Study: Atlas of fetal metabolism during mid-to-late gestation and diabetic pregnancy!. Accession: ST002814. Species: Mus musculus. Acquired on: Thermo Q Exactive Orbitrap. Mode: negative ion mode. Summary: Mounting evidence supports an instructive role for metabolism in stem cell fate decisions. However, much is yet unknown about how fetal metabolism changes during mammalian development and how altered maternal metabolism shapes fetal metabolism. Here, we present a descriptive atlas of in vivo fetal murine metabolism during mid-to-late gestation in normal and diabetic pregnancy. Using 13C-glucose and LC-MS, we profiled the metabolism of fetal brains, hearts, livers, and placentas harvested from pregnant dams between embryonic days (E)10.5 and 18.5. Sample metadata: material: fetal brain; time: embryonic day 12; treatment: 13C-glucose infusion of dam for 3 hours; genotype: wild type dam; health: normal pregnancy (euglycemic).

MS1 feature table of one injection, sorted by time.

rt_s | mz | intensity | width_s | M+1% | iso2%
1000 | 154.9706 | 3.0e4 | 156 | - | -
1000 | 292.9151 | 1.6e4 | 145 | - | -
1000 | 408.8993 | 1.6e4 | 192 | - | -
1000 | 276.9250 | 1.4e4 | 166 | - | -
1000 | 348.8597 | 1.3e4 | 178 | - | -
1000 | 328.8861 | 1.2e4 | 166 | - | -
1004 | 288.8941 | 2.3e4 | 223 | - | -
1004 | 142.9616 | 1.6e4 | 318 | - | -
1004 | 350.8930 | 1.4e4 | 199 | - | -
1004 | 330.8584 | 1.2e4 | 174 | - | -
1004 | 498.8254 | 1.2e4 | 202 | - | -
1007 | 329.9231 | 3.3e4 | 223 | - | -
1007 | 394.8580 | 1.4e4 | 195 | - | -
1007 | 305.9930 | 1.2e4 | 282 | - | -
1014 | 192.9745 | 1.1e4 | 194 | - | -
1017 | 182.9368 | 8.9e4 | 21 | - | -
1017 | 154.9581 | 5.4e4 | 226 | - | -
1021 | 255.9175 | 1.6e4 | 212 | - | -
1021 | 296.8812 | 1.4e4 | 127 | - | -
1021 | 238.8905 | 1.3e4 | 31 | - | -
1021 | 299.8624 | 1.1e4 | 24 | - | -
1024 | 182.9457 | 2.4e4 | 28 | - | -
1024 | 158.9072 | 1.5e4 | 52 | - | -
1024 | 270.8919 | 1.5e4 | 187 | - | -
1024 | 123.9449 | 1.4e4 | 58 | - | -
1024 | 232.9358 | 1.2e4 | 205 | - | -
1024 | 447.9943 | 1.1e4 | 240 | - | -
1028 | 156.9068 | 3.9e4 | 41 | - | -
1028 | 316.8811 | 1.4e4 | 180 | - | -
1028 | 160.9083 | 1.3e4 | 52 | - | -
1028 | 173.9686 | 1.3e4 | 184 | - | -
1031 | 254.9180 | 1.6e5 | 212 | - | -
1031 | 138.9812 | 1.4e4 | 169 | - | -
1035 | 182.9873 | 7.7e4 | 62 | - | -
1035 | 320.8944 | 1.2e4 | 89 | - | -
1038 | 520.8073 | 1.9e4 | 69 | - | -
1042 | 300.9032 | 1.3e4 | 58 | - | -
1045 | 354.8771 | 7.5e4 | 201 | - | -
1045 | 194.9631 | 1.6e4 | 114 | - | -
1045 | 182.9425 | 1.4e4 | 34 | - | -
1048 | 194.9509 | 1.2e5 | 205 | - | -
1048 | 222.9138 | 1.0e5 | 285 | - | -
1048 | 183.0292 | 6.9e4 | 38 | - | -
1048 | 114.9500 | 2.0e4 | 312 | - | -
1048 | 95.0034 | 1.7e4 | 169 | - | -
1048 | 106.0394 | 1.5e4 | 41 | - | -
1048 | 320.8896 | 1.5e4 | 135 | - | -
1052 | 294.9104 | 4.8e4 | 135 | - | -
1052 | 290.0281 | 4.5e4 | 289 | - | -
1052 | 336.8667 | 3.5e4 | 219 | - | -
1052 | 182.9825 | 1.6e4 | 24 | - | -
1052 | 254.9299 | 1.6e4 | 141 | - | -
1052 | 206.9361 | 1.6e4 | 288 | - | -
1055 | 180.9567 | 8.6e4 | 292 | 14 | -
1055 | 276.9002 | 2.7e4 | 124 | - | -
1055 | 184.9360 | 2.0e4 | 72 | - | -
1055 | 316.0435 | 1.3e4 | 219 | - | -
1059 | 376.8590 | 4.3e4 | 152 | - | -
1059 | 316.8919 | 2.5e4 | 41 | - | -
1059 | 94.9690 | 1.9e4 | 117 | - | -
1059 | 189.9572 | 1.5e4 | 302 | - | -
1059 | 248.9265 | 1.4e4 | 56 | - | -
1059 | 227.9146 | 1.1e4 | 34 | - | -
1062 | 342.8714 | 2.2e4 | 45 | - | -
1062 | 323.8728 | 1.8e4 | 28 | - | -
1062 | 442.8292 | 1.7e4 | 38 | - | -
1062 | 94.9818 | 1.5e4 | 62 | - | -
1062 | 344.8513 | 1.3e4 | 58 | - | -
1066 | 312.0100 | 5.9e4 | 65 | - | -
1066 | 234.9436 | 4.6e4 | 59 | - | -
1066 | 460.8412 | 2.7e4 | 45 | - | -
1066 | 260.9225 | 2.2e4 | 49 | - | -
1066 | 299.8864 | 1.3e4 | 41 | - | -
1066 | 542.7884 | 1.2e4 | 41 | - | -
1069 | 246.9288 | 9.7e4 | 69 | - | -
1069 | 328.8776 | 6.4e4 | 45 | - | -
1069 | 312.9006 | 4.6e4 | 41 | - | -
1069 | 224.9144 | 4.4e4 | 55 | - | -
1069 | 262.9069 | 4.2e4 | 55 | - | -
1069 | 306.8961 | 2.9e4 | 62 | - | -
1069 | 426.8532 | 2.7e4 | 31 | - | -
1069 | 482.8238 | 2.5e4 | 38 | - | -
1069 | 288.8856 | 2.4e4 | 52 | - | -
1069 | 429.8357 | 2.0e4 | 28 | - | -
1069 | 382.8634 | 1.6e4 | 28 | - | -
1069 | 286.9213 | 1.5e4 | 41 | - | -
1069 | 548.7933 | 1.3e4 | 28 | - | -
1069 | 332.8720 | 1.3e4 | 38 | - | -
1069 | 365.8641 | 1.1e4 | 38 | - | -
1072 | 310.8764 | 8.2e4 | 38 | - | -
1072 | 182.8984 | 5.7e4 | 27 | - | -
1072 | 394.8484 | 5.1e4 | 24 | - | -
1072 | 377.9814 | 4.7e4 | 45 | - | -
1072 | 300.9153 | 3.6e4 | 41 | - | -
1072 | 264.9072 | 3.5e4 | 38 | - | -
1072 | 388.8634 | 3.2e4 | 14 | - | -
1072 | 448.8353 | 3.1e4 | 24 | - | -
1072 | 146.9644 | 2.8e4 | 24 | - | -
1072 | 352.8926 | 2.8e4 | 48 | - | -
1072 | 335.8812 | 2.5e4 | 21 | - | -
